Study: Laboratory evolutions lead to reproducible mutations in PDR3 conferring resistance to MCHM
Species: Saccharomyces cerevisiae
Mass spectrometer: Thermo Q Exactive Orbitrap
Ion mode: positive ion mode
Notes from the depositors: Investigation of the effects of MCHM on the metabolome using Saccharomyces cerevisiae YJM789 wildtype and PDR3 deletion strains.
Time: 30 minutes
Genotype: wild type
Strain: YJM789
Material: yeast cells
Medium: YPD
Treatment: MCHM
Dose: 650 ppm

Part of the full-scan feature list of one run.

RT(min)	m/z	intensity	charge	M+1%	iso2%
1.72	430.914	7.3e5	-	-	-
1.72	242.161	6.4e5	-	-	-
1.72	331.085	4.6e5	-	-	-
1.72	498.901	3.7e5	-	-	-
1.72	142.948	3.6e5	-	-	-
1.72	195.113	3.6e5	-	-	-
1.72	368.883	3.5e5	-	-	-
1.72	164.930	2.8e5	-	-	-
1.72	399.073	2.7e5	-	-	-
1.72	289.154	2.0e5	-	-	-
1.72	297.240	1.5e5	-	-	-
1.72	232.918	1.4e5	-	-	-
1.74	217.130	1.7e6	-	-	-
1.74	511.288	7.0e5	-	-	-
1.74	269.111	5.8e5	-	-	-
1.74	176.030	5.3e5	-	-	-
1.74	385.292	4.0e5	-	-	-
1.74	596.340	3.4e5	-	-	-
1.74	304.187	3.3e5	-	-	-
1.74	171.113	2.7e5	-	-	-
1.74	316.187	2.3e5	-	-	-
1.74	283.152	2.2e5	-	-	-
1.74	328.139	1.9e5	-	-	-
1.74	203.053	1.8e5	-	-	-
1.74	403.219	1.4e5	-	-	-
1.74	523.324	1.4e5	-	-	-
1.75	339.164	2.4e6	-	-	-
1.75	290.171	2.4e6	1	11	-
1.75	283.129	1.7e6	-	-	-
1.75	340.148	1.6e6	-	-	-
1.75	76.040	1.5e6	-	-	-
1.75	247.140	1.0e6	-	-	-
1.75	341.267	8.9e5	1	25	-
1.75	387.224	7.5e5	-	-	-
1.75	338.135	7.4e5	-	-	-
1.75	249.082	6.7e5	-	-	-
1.75	313.052	6.2e5	-	-	-
1.75	217.105	6.1e5	-	-	-
1.75	312.153	5.0e5	-	-	-
1.75	344.183	4.5e5	-	-	-
1.75	369.298	3.8e5	-	-	-
1.75	442.266	3.7e5	-	-	-
1.75	173.079	2.9e5	-	-	-
1.75	506.298	2.8e5	-	-	-
1.75	553.335	2.7e5	-	-	-
1.75	307.174	2.7e5	-	-	-
1.75	273.167	2.6e5	-	-	-
1.75	425.214	2.4e5	-	-	-
1.75	215.126	2.2e5	-	-	-
1.75	360.117	2.1e5	-	-	-
1.75	399.235	2.0e5	-	-	-
1.75	281.136	1.9e5	-	-	-
1.75	324.154	1.6e5	-	-	-
1.75	295.152	1.4e5	-	-	-
1.76	162.076	2.8e6	-	-	-
1.76	203.114	1.6e6	-	-	-
1.76	341.182	1.6e6	-	-	-
1.76	282.143	1.5e6	-	-	-
1.76	329.182	1.5e6	-	-	-
1.76	294.155	1.1e6	-	-	-
1.76	371.229	6.9e5	-	-	-
1.76	217.056	6.5e5	-	-	-
1.76	277.077	5.7e5	-	-	-
1.76	363.164	5.3e5	-	-	-
1.76	415.219	3.7e5	-	-	-
1.76	355.245	1.4e5	-	-	-
1.76	224.012	1.3e5	-	-	-
1.78	211.106	2.9e6	-	-	-
1.78	137.069	2.3e6	-	-	-
1.78	254.111	1.9e6	-	-	-
1.78	281.111	1.4e6	-	-	-
1.78	217.119	1.2e6	-	-	-
1.78	209.129	1.1e6	-	-	-
1.78	97.077	7.8e5	-	-	-
1.78	302.171	4.6e5	-	-	-
1.78	351.164	4.2e5	-	-	-
1.78	345.203	3.3e5	-	-	-
1.79	604.307	3.0e6	-	-	-
1.79	245.114	2.6e6	1	11	-
1.79	233.104	2.1e6	-	-	-
1.79	312.117	1.5e6	-	-	-
1.79	184.072	1.3e6	-	-	-
1.79	494.259	1.2e6	-	-	-
1.79	121.063	1.1e6	-	-	-
1.79	227.103	1.1e6	-	-	-
1.79	170.043	7.5e5	-	-	-
1.79	143.082	7.4e5	-	-	-
1.79	77.037	7.0e5	-	-	-
1.79	543.314	3.9e5	-	-	-
1.79	438.175	3.7e5	-	-	-
1.79	266.111	3.3e5	-	-	-
1.79	559.286	2.9e5	-	-	-
1.79	519.254	2.4e5	-	-	-
1.79	413.324	1.9e5	-	-	-
1.80	131.034	2.1e6	-	-	-
1.80	582.325	1.9e6	1	40	-
1.80	298.138	1.9e6	-	-	-
1.80	191.041	1.8e6	-	-	-
1.80	134.081	1.7e6	-	-	-
1.80	275.135	1.1e6	-	-	-
1.80	365.106	1.0e6	-	-	-
1.80	89.072	7.3e5	-	-	-
1.80	537.303	6.5e5	-	-	-
1.80	172.061	6.0e5	-	-	-
1.80	125.071	6.0e5	-	-	-
1.80	131.047	4.7e5	-	-	-
1.80	197.090	3.9e5	-	-	-
1.80	743.221	3.5e5	-	-	-
1.80	57.058	2.4e5	-	-	-
1.80	125.083	2.3e5	-	-	-
1.80	295.114	2.2e5	-	-	-
1.82	243.134	2.0e6	-	-	-
1.82	265.122	1.4e6	-	-	-
1.82	188.103	1.4e6	-	-	-
1.82	412.219	1.0e6	-	-	-
1.82	311.124	9.5e5	-	-	-
1.82	169.059	9.0e5	-	-	-
1.82	121.065	5.7e5	-	-	-
1.82	85.029	4.7e5	-	-	-
1.82	57.022	4.6e5	-	-	-
1.82	157.097	4.5e5	-	-	-
1.82	497.272	4.3e5	-	-	-
1.82	85.053	4.0e5	-	-	-
1.82	75.032	3.7e5	-	-	-
1.82	388.219	3.0e5	-	-	-
1.82	300.155	2.6e5	-	-	-
1.82	243.007	2.6e5	-	-	-
1.82	310.140	2.5e5	-	-	-
1.82	114.067	2.3e5	-	-	-
1.82	55.019	2.2e5	-	-	-
1.82	274.274	2.1e5	-	-	-
1.83	636.333	2.2e6	-	-	-
1.83	307.679	1.4e6	-	-	-
1.83	178.009	1.2e6	-	-	-
1.83	271.129	7.3e5	-	-	-
1.83	743.182	6.5e5	-	-	-
1.83	266.075	5.9e5	-	-	-
1.83	238.038	5.7e5	-	-	-
1.83	336.159	5.5e5	-	-	-
1.83	148.047	5.3e5	-	-	-
1.83	459.245	2.3e5	-	-	-
1.83	90.092	1.3e5	-	-	-
1.84	112.051	2.1e6	-	-	-
1.84	301.130	2.1e6	-	-	-
1.84	157.061	2.0e6	-	-	-
1.84	587.286	1.9e6	1	33	-
1.84	624.335	1.9e6	-	-	-
1.84	634.318	1.9e6	-	-	-
1.84	401.203	1.6e6	-	-	-
1.84	175.072	1.6e6	-	-	-
1.84	609.268	1.0e6	1	33	-
1.84	274.140	9.9e5	-	-	-
1.84	373.208	8.7e5	-	-	-
1.84	557.293	8.5e5	-	-	-
1.84	135.042	8.2e5	-	-	-
1.84	385.219	6.5e5	-	-	-
1.84	204.123	6.4e5	-	-	-
1.84	551.280	5.5e5	-	-	-
1.84	258.181	5.0e5	-	-	-
1.84	111.056	4.2e5	-	-	-
1.84	110.522	4.0e5	-	-	-
1.84	440.250	2.9e5	-	-	-
1.84	331.198	2.5e5	-	-	-
1.84	288.156	2.4e5	-	-	-
1.84	128.107	2.0e5	-	-	-
1.86	330.073	1.8e6	-	-	-
1.86	263.106	1.8e6	-	-	-
1.86	458.261	1.7e6	-	-	-
1.86	428.251	1.3e6	-	-	-
1.86	231.098	1.3e6	-	-	-
1.86	130.087	1.1e6	-	-	-
1.86	229.143	6.7e5	-	-	-
1.86	334.197	5.6e5	-	-	-
1.86	417.234	3.4e5	-	-	-
1.86	490.232	2.3e5	-	-	-
1.87	201.087	2.1e6	-	-	-
1.87	297.108	1.8e6	-	-	-
1.87	302.135	1.3e6	-	-	-
1.87	357.213	1.2e6	-	-	-
1.87	566.294	1.1e6	-	-	-
1.87	280.139	9.5e5	-	-	-
1.87	494.222	8.5e5	-	-	-
1.87	418.229	4.9e5	-	-	-
1.87	445.229	4.1e5	-	-	-
1.87	398.204	3.7e5	-	-	-
1.87	274.151	3.6e5	-	-	-
1.87	126.067	3.1e5	-	-	-
1.87	239.149	2.0e5	-	-	-
1.87	113.518	2.0e5	-	-	-
1.88	555.314	2.9e6	-	-	-
1.88	300.144	2.5e6	-	-	-
1.88	471.256	2.3e6	1	21	-
1.88	303.167	2.3e6	-	-	-
1.88	348.177	1.9e6	1	18	-
1.88	296.124	1.6e6	-	-	-
1.88	86.097	1.5e6	-	-	-
1.88	320.182	1.5e6	1	15	-
1.88	375.188	1.3e6	-	-	-
1.88	274.104	1.2e6	-	-	-
1.88	362.192	1.1e6	-	-	-
